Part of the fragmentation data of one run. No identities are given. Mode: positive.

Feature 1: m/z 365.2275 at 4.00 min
# Mass | I
284.871 | 13
262.884 | 11
232.190 | 20
174.149 | 100

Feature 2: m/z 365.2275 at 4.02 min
# Mass | I
348.283 | 45
347.184 | 53
333.262 | 9
321.274 | 11
307.156 | 18
305.069 | 13
302.207 | 14
291.046 | 7
277.160 | 7
269.129 | 6
232.178 | 11
225.088 | 7
194.079 | 9
180.014 | 8
174.150 | 100
156.147 | 10
123.038 | 11
115.039 | 6

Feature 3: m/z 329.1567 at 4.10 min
# Mass | I
312.239 | 8
311.218 | 8
269.147 | 13
255.092 | 100
252.940 | 11
251.004 | 7
239.145 | 5
211.063 | 7
197.020 | 60
195.033 | 17
182.975 | 30
181.006 | 19
138.958 | 5
136.962 | 24
122.954 | 13

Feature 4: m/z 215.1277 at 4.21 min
# Mass | I
198.172 | 11
197.102 | 96
187.144 | 33
181.209 | 22
180.065 | 11
179.176 | 23
172.100 | 9
169.141 | 10
159.109 | 15
157.052 | 12
155.984 | 12
155.061 | 14
143.130 | 26
138.172 | 20
136.975 | 14
123.012 | 98
121.096 | 33
97.055 | 100

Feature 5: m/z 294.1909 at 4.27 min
# Mass | I
277.195 | 100
276.230 | 75
259.216 | 13
258.288 | 4
249.103 | 4
241.275 | 6
236.149 | 7
235.134 | 5
231.180 | 14
220.156 | 8
184.155 | 8
170.120 | 10
141.161 | 5
131.033 | 5
123.083 | 16
101.095 | 7
98.989 | 4

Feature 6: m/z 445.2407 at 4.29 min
# Mass | I
429.131 | 34
427.245 | 11
387.272 | 10
385.241 | 36
371.199 | 100
327.230 | 10
313.135 | 62
311.182 | 22
255.034 | 16
253.127 | 71
239.066 | 11
237.218 | 12
197.119 | 7
195.058 | 71
183.045 | 8
181.008 | 29
138.997 | 6
136.932 | 9

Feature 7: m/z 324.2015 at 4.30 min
# Mass | I
307.152 | 100
306.257 | 37
306.230 | 46
294.948 | 42
289.178 | 93
267.120 | 84
255.902 | 41
248.186 | 42
209.823 | 45
205.178 | 39
197.959 | 41
193.083 | 69
167.908 | 47
159.080 | 44
98.924 | 41

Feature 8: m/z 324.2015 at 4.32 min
# Mass | I
307.271 | 63
306.223 | 100
292.103 | 12
289.266 | 14
288.323 | 8
279.217 | 17
267.213 | 12
266.209 | 19
265.193 | 16
263.171 | 7
253.270 | 6
252.174 | 7
251.174 | 7
237.195 | 14
224.154 | 8
193.120 | 24
179.161 | 6
169.028 | 7

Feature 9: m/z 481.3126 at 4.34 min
# Mass | I
472.980 | 49
464.358 | 19
463.362 | 45
462.539 | 10
423.367 | 80
421.413 | 6
419.332 | 5
405.284 | 100
393.344 | 7
387.305 | 46
369.245 | 31
368.119 | 7
351.296 | 5
215.066 | 9
181.193 | 7
157.009 | 21
141.006 | 11
123.047 | 12

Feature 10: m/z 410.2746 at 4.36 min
# Mass | I
393.191 | 19
392.344 | 86
365.251 | 31
352.405 | 18
350.311 | 19
347.286 | 100
329.151 | 87
313.211 | 24
295.150 | 52
159.060 | 15
157.015 | 19
140.994 | 34
123.054 | 50
111.027 | 17
100.984 | 16
98.971 | 24
97.058 | 40
95.031 | 18

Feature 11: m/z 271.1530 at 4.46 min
# Mass | I
254.193 | 11
253.174 | 80
239.108 | 14
225.120 | 12
211.149 | 16
199.037 | 11
197.006 | 100
182.993 | 34
171.047 | 33
154.091 | 16
140.020 | 15
138.969 | 77
138.025 | 15
137.031 | 11
131.028 | 10
113.048 | 65
101.034 | 11
97.109 | 12

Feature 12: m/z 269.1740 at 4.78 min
# Mass | I
269.172 | 100
251.163 | 19
233.153 | 18
209.154 | 43
205.158 | 15
196.133 | 10
195.100 | 14
181.085 | 11
165.164 | 42
163.148 | 25
153.091 | 14
151.148 | 11
140.107 | 10
139.075 | 10
123.117 | 22
109.101 | 26
105.033 | 12
95.085 | 12

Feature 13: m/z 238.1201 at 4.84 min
# Mass | I
221.132 | 11
220.126 | 9
180.029 | 26
156.104 | 100

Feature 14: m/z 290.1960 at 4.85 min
# Mass | I
273.185 | 100
272.200 | 5
255.174 | 22
245.189 | 8
170.118 | 8
161.096 | 7
149.096 | 4

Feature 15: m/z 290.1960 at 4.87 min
# Mass | I
273.215 | 100
272.225 | 23
255.168 | 21
216.218 | 4
171.089 | 12
170.101 | 6
126.986 | 6

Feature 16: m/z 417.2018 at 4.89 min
# Mass | I
409.229 | 21
400.303 | 18
399.268 | 100
381.265 | 11
372.363 | 23
371.342 | 31
363.809 | 9
357.284 | 14
354.190 | 15
346.057 | 10
343.260 | 25
342.162 | 9
329.289 | 50
313.226 | 9
297.183 | 29
289.186 | 12
285.339 | 13
162.179 | 11

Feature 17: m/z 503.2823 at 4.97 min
# Mass | I
503.280 | 100
443.297 | 13
429.246 | 23
383.241 | 3
371.206 | 11
369.225 | 13
355.208 | 3
313.162 | 2
311.183 | 33
297.167 | 7
253.141 | 29
239.125 | 9
197.114 | 4
195.099 | 22
181.084 | 7
140.081 | 3
139.073 | 3
137.058 | 3

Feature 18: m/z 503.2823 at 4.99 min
# Mass | I
485.442 | 9
445.138 | 6
443.339 | 48
429.242 | 100
383.233 | 16
371.227 | 51
369.311 | 35
365.321 | 10
325.256 | 7
313.215 | 6
311.160 | 67
297.185 | 16
255.146 | 11
253.077 | 69
239.172 | 25
197.075 | 7
195.018 | 45
180.978 | 16

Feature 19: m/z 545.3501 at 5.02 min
# Mass | I
536.885 | 59
528.328 | 50
527.475 | 66
515.732 | 30
509.294 | 19
501.372 | 40
487.554 | 36
485.367 | 100
474.931 | 24
471.429 | 61
469.313 | 30
467.450 | 22
461.104 | 22
425.195 | 49
411.810 | 32
353.270 | 22
315.220 | 24
203.104 | 23

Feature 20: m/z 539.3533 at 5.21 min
# Mass | I
530.960 | 13
522.290 | 14
521.490 | 27
506.191 | 5
481.395 | 43
479.351 | 10
463.355 | 100
445.302 | 60
443.974 | 6
429.369 | 7
409.331 | 5
295.265 | 5
215.100 | 60
181.022 | 20
157.067 | 8
139.041 | 5
137.049 | 5
123.004 | 19

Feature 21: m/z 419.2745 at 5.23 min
# Mass | I
402.315 | 28
401.208 | 75
398.031 | 20
384.325 | 14
383.251 | 20
375.230 | 20
374.303 | 100
361.370 | 20
359.229 | 18
356.225 | 17
334.308 | 12
331.297 | 14
320.285 | 20
293.226 | 16
292.271 | 29
275.045 | 72
252.227 | 16
126.909 | 13

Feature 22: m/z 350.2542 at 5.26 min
# Mass | I
335.290 | 9
333.152 | 17
332.284 | 100
315.164 | 11
314.313 | 8
305.221 | 18
293.305 | 27
292.213 | 69
291.200 | 12
287.181 | 20
266.154 | 15
264.147 | 9
262.121 | 11
225.275 | 8
220.208 | 22
208.222 | 8
187.074 | 9
99.006 | 8

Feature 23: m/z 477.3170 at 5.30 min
# Mass | I
469.038 | 21
465.490 | 25
461.419 | 20
460.408 | 65
459.433 | 47
432.327 | 19
419.381 | 100
417.133 | 29
403.356 | 20
401.260 | 30
383.340 | 62
367.331 | 24
365.344 | 49
357.282 | 22
275.081 | 20
251.309 | 19
229.057 | 34
157.040 | 21

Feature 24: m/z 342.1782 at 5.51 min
# Mass | I
326.973 | 27
325.212 | 66
324.212 | 58
310.247 | 19
306.377 | 13
297.221 | 100
286.142 | 10
282.199 | 17
279.261 | 20
254.204 | 14
242.166 | 9
236.189 | 15
226.274 | 10
219.165 | 10
215.117 | 14
209.147 | 12
123.078 | 12
92.033 | 14

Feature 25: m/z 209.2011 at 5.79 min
# Mass | I
191.989 | 5
191.079 | 100
181.137 | 8
173.128 | 7
167.165 | 7
163.159 | 8
151.107 | 8
148.996 | 41
135.094 | 9
132.999 | 4
123.008 | 55

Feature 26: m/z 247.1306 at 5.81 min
# Mass | I
230.100 | 9
229.084 | 100
219.058 | 63
217.138 | 8
215.118 | 6
205.122 | 20
203.133 | 7
201.050 | 39
191.004 | 16
189.009 | 22
187.087 | 22
177.132 | 7
173.178 | 7
151.097 | 6
149.073 | 28
135.075 | 7
125.103 | 12
124.115 | 12

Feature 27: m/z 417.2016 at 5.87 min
# Mass | I
409.491 | 18
400.369 | 57
399.329 | 100
385.335 | 30
381.192 | 34
375.462 | 42
373.170 | 34
372.277 | 63
371.398 | 28
359.400 | 31
357.210 | 54
354.254 | 26
342.392 | 17
329.110 | 21
292.231 | 24
261.148 | 18
216.122 | 24
211.047 | 20

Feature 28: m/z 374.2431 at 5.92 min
# Mass | I
357.251 | 8
356.249 | 8
329.291 | 5
319.125 | 100
291.235 | 7

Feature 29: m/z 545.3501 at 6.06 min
# Mass | I
536.867 | 33
528.128 | 38
527.208 | 97
489.319 | 26
485.406 | 81
471.423 | 79
429.413 | 84
425.432 | 87
413.310 | 49
411.371 | 55
407.444 | 28
371.422 | 51
369.356 | 59
311.201 | 32
297.218 | 27
295.196 | 100
255.254 | 35
237.185 | 58

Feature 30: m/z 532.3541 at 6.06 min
# Mass | I
532.354 | 6
487.297 | 31
431.234 | 88
375.172 | 100

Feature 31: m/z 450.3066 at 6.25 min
# Mass | I
394.089 | 100
393.086 | 25
387.246 | 10
338.027 | 41
337.024 | 35
292.201 | 29
260.992 | 10
245.839 | 4

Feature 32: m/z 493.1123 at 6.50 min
# Mass | I
484.405 | 10
476.321 | 46
475.311 | 100
448.350 | 11
447.428 | 11
435.327 | 18
433.164 | 33
430.307 | 20
419.293 | 13
394.373 | 35
393.308 | 92
392.368 | 79
391.760 | 36
373.271 | 12
348.258 | 12
293.186 | 49
267.272 | 21
223.143 | 18

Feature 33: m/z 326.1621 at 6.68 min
# Mass | I
309.178 | 69
308.248 | 100
298.317 | 20
294.337 | 6
291.202 | 19
290.307 | 9
284.273 | 7
281.133 | 9
280.050 | 6
268.282 | 10
267.223 | 9
266.234 | 6
251.091 | 21
243.124 | 20
225.211 | 7
223.232 | 7
219.138 | 83
174.167 | 6

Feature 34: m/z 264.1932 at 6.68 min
# Mass | I
264.193 | 100
247.169 | 2
246.185 | 2
246.158 | 2
236.136 | 1
232.134 | 2
222.977 | 3
218.163 | 1
218.126 | 2
202.131 | 2
190.131 | 1
190.096 | 3
189.091 | 1
184.084 | 2
178.093 | 1
176.115 | 1
150.063 | 9
149.060 | 6

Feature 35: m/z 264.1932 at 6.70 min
# Mass | I
247.123 | 100
246.139 | 72
236.179 | 23
233.144 | 9
232.039 | 25
229.263 | 11
219.125 | 11
218.151 | 19
206.205 | 7
202.173 | 12
201.068 | 9
190.189 | 20
189.141 | 8
188.133 | 8
178.117 | 10
166.098 | 12
150.075 | 33
149.046 | 24

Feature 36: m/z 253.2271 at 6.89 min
# Mass | I
253.229 | 51
236.178 | 8
235.113 | 100
225.131 | 10
217.151 | 19
211.017 | 8
207.137 | 7
197.063 | 13
195.066 | 11
193.058 | 7
175.118 | 5
123.067 | 5

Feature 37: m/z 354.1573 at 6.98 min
# Mass | I
337.315 | 56
336.213 | 100
319.253 | 14
312.120 | 10
300.343 | 11
296.351 | 17
294.275 | 12
285.067 | 8
281.153 | 7
280.070 | 8
271.190 | 8
270.227 | 7
267.025 | 13
236.159 | 15
235.173 | 8
175.063 | 50
123.162 | 8
103.012 | 64

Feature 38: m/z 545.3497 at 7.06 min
# Mass | I
527.435 | 100
510.274 | 23
487.349 | 35
486.249 | 22
485.373 | 93
471.381 | 25
469.396 | 18
444.445 | 23
443.353 | 23
429.311 | 100
427.439 | 27
425.283 | 51
413.455 | 24
411.362 | 21
369.231 | 23
336.318 | 17
315.243 | 16
295.232 | 29

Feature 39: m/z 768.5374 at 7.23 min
# Mass | I
758.699 | 48
750.656 | 23
750.022 | 25
736.780 | 17
733.383 | 29
723.886 | 83
706.159 | 26
683.135 | 20
681.767 | 22
671.448 | 40
670.590 | 36
669.716 | 22
653.727 | 18
652.199 | 25
613.722 | 20
465.313 | 44
457.277 | 24
393.275 | 100

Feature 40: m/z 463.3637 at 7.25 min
# Mass | I
446.318 | 10
445.334 | 10
405.177 | 5
376.239 | 100

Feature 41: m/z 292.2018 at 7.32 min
# Mass | I
275.180 | 100
274.176 | 46
257.158 | 20
239.151 | 7
219.125 | 6
210.082 | 23
209.068 | 64
208.101 | 4
170.095 | 8

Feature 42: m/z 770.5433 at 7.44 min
# Mass | I
753.376 | 100
752.447 | 41
726.959 | 96
713.285 | 82
698.366 | 54
686.038 | 42
673.453 | 57
672.532 | 95
645.961 | 60
592.503 | 60
563.633 | 91
534.419 | 46
488.407 | 58
486.142 | 100
466.371 | 89
457.123 | 54
383.304 | 46
284.892 | 58

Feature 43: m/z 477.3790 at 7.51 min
# Mass | I
477.376 | 4
459.380 | 8
378.283 | 26
377.275 | 17
376.256 | 55
102.028 | 100

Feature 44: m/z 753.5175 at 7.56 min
# Mass | I
378.265 | 50
377.263 | 100
376.260 | 57

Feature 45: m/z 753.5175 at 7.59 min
# Mass | I
378.310 | 61
377.320 | 100
376.317 | 63

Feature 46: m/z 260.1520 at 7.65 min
# Mass | I
260.150 | 100
245.129 | 23
177.079 | 1
176.095 | 3

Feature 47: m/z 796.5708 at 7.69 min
# Mass | I
774.249 | 46
765.458 | 29
762.445 | 28
760.618 | 18
758.716 | 16
752.796 | 24
711.197 | 29
651.617 | 28
610.180 | 33
531.414 | 41
509.374 | 24
508.404 | 18
421.411 | 45
399.390 | 100
398.381 | 37
388.275 | 21
361.175 | 21
208.014 | 26

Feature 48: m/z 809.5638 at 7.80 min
# Mass | I
791.147 | 43
779.765 | 23
766.598 | 34
751.342 | 23
724.294 | 29
723.422 | 20
722.616 | 74
721.975 | 71
713.794 | 40
712.743 | 23
692.316 | 21
678.240 | 20
625.691 | 44
434.325 | 100
377.257 | 24
376.423 | 20
356.320 | 19
207.949 | 31

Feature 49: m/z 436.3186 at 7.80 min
# Mass | I
378.266 | 20
377.263 | 100
376.263 | 14
334.091 | 5
290.716 | 7
177.186 | 6
143.151 | 7

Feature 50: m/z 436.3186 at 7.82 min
# Mass | I
419.312 | 17
418.310 | 13
401.328 | 5
378.425 | 24
377.328 | 100
376.373 | 19
372.733 | 4
363.392 | 4
351.189 | 8
324.948 | 6
271.109 | 4

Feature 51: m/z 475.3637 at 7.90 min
# Mass | I
475.362 | 14
376.259 | 100
100.112 | 49

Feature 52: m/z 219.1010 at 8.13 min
# Mass | I
219.100 | 90
210.139 | 34
209.187 | 5
201.109 | 91
192.120 | 100
191.160 | 46
177.097 | 19
175.131 | 10
163.173 | 15
161.111 | 10
159.111 | 11
149.124 | 9
145.102 | 8
137.143 | 6
136.062 | 8
135.006 | 25
123.125 | 7
57.066 | 29

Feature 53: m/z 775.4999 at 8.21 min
# Mass | I
400.247 | 62
399.259 | 100
398.287 | 57

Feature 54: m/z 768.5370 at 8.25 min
# Mass | I
751.430 | 67
732.514 | 11
530.605 | 5
505.376 | 12
492.495 | 7
465.382 | 21
393.377 | 100
376.327 | 83

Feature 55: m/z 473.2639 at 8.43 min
# Mass | I
456.246 | 100
455.374 | 93
438.419 | 38
432.182 | 11
429.195 | 27
426.465 | 16
417.333 | 26
415.348 | 43
413.288 | 47
391.271 | 23
383.439 | 14
374.329 | 46
361.445 | 12
355.401 | 11
345.367 | 19
328.211 | 18
325.251 | 11
219.216 | 12

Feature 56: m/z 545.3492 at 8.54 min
# Mass | I
528.343 | 17
527.478 | 18
517.905 | 13
500.515 | 11
499.443 | 7
487.477 | 14
485.424 | 100
471.481 | 26
469.363 | 11
460.253 | 11
443.306 | 11
427.417 | 19
425.319 | 7
413.453 | 25
380.428 | 7
375.235 | 10
355.340 | 9
251.265 | 9

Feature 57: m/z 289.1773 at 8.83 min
# Mass | I
272.251 | 14
271.172 | 100
262.251 | 6
261.309 | 12
253.295 | 5
245.131 | 6
243.208 | 17
233.124 | 11
229.229 | 12
227.226 | 5
203.089 | 7
189.142 | 10
187.183 | 6
167.039 | 8
149.091 | 20
123.062 | 5
107.068 | 7
106.034 | 24

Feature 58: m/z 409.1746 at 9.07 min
# Mass | I
394.314 | 100
393.352 | 10
392.326 | 43
391.300 | 51
390.433 | 7
374.349 | 7
363.298 | 16
353.134 | 8
351.405 | 7
349.164 | 8
336.290 | 7
327.130 | 5
308.233 | 4
287.279 | 6
251.140 | 5
140.169 | 4

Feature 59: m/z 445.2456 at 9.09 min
# Mass | I
429.165 | 100
428.345 | 14
427.345 | 18
413.505 | 5
399.493 | 6
385.368 | 7
360.250 | 7
341.211 | 10

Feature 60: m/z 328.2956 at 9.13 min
# Mass | I
312.210 | 8
311.352 | 88
310.255 | 100
257.269 | 7
253.086 | 41
251.979 | 7
251.104 | 38
240.300 | 9
224.197 | 8
223.110 | 7
209.061 | 9
207.101 | 7
206.157 | 54
205.156 | 45
179.197 | 7
150.077 | 16
148.992 | 18
105.101 | 11

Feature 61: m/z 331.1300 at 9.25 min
# Mass | I
313.288 | 22
275.076 | 100
271.272 | 8
253.074 | 9
231.064 | 35
227.133 | 10
180.990 | 8
174.990 | 60
83.021 | 10

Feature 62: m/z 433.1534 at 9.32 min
# Mass | I
415.236 | 6
388.249 | 53
387.247 | 12
378.075 | 7
377.080 | 100
335.266 | 9
323.000 | 8
321.023 | 43
279.066 | 35
244.946 | 15
222.995 | 13
215.145 | 10

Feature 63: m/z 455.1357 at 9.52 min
# Mass | I
447.510 | 10
446.727 | 19
438.233 | 9
437.236 | 54
411.352 | 7
410.281 | 100
409.389 | 46
399.213 | 7
395.273 | 31
392.255 | 8
391.295 | 14
381.367 | 15
375.272 | 19
363.286 | 7
323.351 | 7
315.291 | 6
251.072 | 10
179.138 | 6

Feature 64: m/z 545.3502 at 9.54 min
# Mass | I
528.382 | 100
527.424 | 94
519.163 | 15
513.312 | 22
501.417 | 19
499.270 | 15
487.414 | 59
485.448 | 90
478.371 | 14
477.261 | 15
472.437 | 25
469.514 | 71
460.288 | 24
457.448 | 21
451.406 | 17
433.410 | 18
427.364 | 21
413.317 | 41

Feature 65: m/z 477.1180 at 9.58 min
# Mass | I
468.952 | 5
460.449 | 17
459.321 | 33
458.240 | 5
442.537 | 5
434.349 | 6
421.184 | 100
419.184 | 7
393.134 | 12
378.291 | 7
377.274 | 47
376.446 | 26
365.180 | 7
353.363 | 5
319.264 | 4
250.230 | 10
207.015 | 5
102.087 | 12

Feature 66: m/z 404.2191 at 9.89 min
# Mass | I
387.896 | 9
386.975 | 8
376.260 | 77
365.078 | 12
349.058 | 20
347.070 | 100
320.196 | 32
320.163 | 16
292.201 | 9
245.970 | 8
239.793 | 9
233.117 | 15
217.888 | 8
190.057 | 8
132.902 | 9
121.165 | 8
105.083 | 8

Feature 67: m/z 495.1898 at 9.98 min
# Mass | I
495.191 | 82
439.128 | 100
410.178 | 6
383.066 | 6
369.182 | 96
313.120 | 50
283.109 | 18
227.047 | 6
209.057 | 7
195.042 | 9
181.026 | 31
179.047 | 10
127.015 | 9

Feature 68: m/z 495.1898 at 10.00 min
# Mass | I
439.151 | 100
369.221 | 15

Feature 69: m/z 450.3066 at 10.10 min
# Mass | I
433.353 | 13
432.319 | 17
405.283 | 5
394.053 | 14
393.231 | 5
392.243 | 100
365.278 | 4
334.209 | 5

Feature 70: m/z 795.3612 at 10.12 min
# Mass | I
787.265 | 19
777.389 | 6
752.017 | 13
737.345 | 7
732.921 | 15
723.556 | 12
711.175 | 19
710.447 | 15
706.718 | 11
697.710 | 13
678.875 | 8
627.607 | 16
626.379 | 7
608.614 | 10
524.924 | 10
500.067 | 7
435.113 | 7
409.183 | 100

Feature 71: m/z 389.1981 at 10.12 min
# Mass | I
371.260 | 7
358.353 | 5
333.136 | 100
332.133 | 28
317.714 | 5
305.169 | 35
304.165 | 9
280.143 | 5
250.116 | 6
187.068 | 4
178.175 | 5
128.953 | 7

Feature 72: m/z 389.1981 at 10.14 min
# Mass | I
372.226 | 11
371.331 | 43
361.355 | 8
353.278 | 10
344.271 | 10
333.201 | 100
332.216 | 38
331.206 | 9
326.058 | 9
307.216 | 18
306.284 | 88
305.196 | 69
304.142 | 16
296.336 | 13
279.278 | 8
223.116 | 11
222.119 | 27
221.165 | 24

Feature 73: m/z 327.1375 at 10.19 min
# Mass | I
327.138 | 73
309.148 | 70
281.098 | 4
249.091 | 99
205.086 | 100
177.055 | 7
171.044 | 22
149.060 | 4
105.033 | 35
98.984 | 6

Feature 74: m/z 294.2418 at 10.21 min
# Mass | I
294.241 | 100
277.216 | 67
276.231 | 4
259.206 | 13
249.221 | 4
241.195 | 6
231.210 | 3
221.190 | 4
193.159 | 4
187.148 | 5
179.143 | 3
175.148 | 3
161.132 | 3
147.117 | 3
135.117 | 4
121.101 | 4

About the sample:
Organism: Homo sapiens
MS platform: LTQ Orbitrap Velos
Study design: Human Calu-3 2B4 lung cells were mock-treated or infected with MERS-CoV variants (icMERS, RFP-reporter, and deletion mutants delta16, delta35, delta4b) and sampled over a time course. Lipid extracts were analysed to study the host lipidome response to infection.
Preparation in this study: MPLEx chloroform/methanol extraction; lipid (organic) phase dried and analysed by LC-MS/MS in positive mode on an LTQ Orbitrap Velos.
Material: Calu-3 2B4 cells
Time: 18 hours
Method: lipidomics, positive mode
Treatment: MERS-CoV expressing RFP infection
Title: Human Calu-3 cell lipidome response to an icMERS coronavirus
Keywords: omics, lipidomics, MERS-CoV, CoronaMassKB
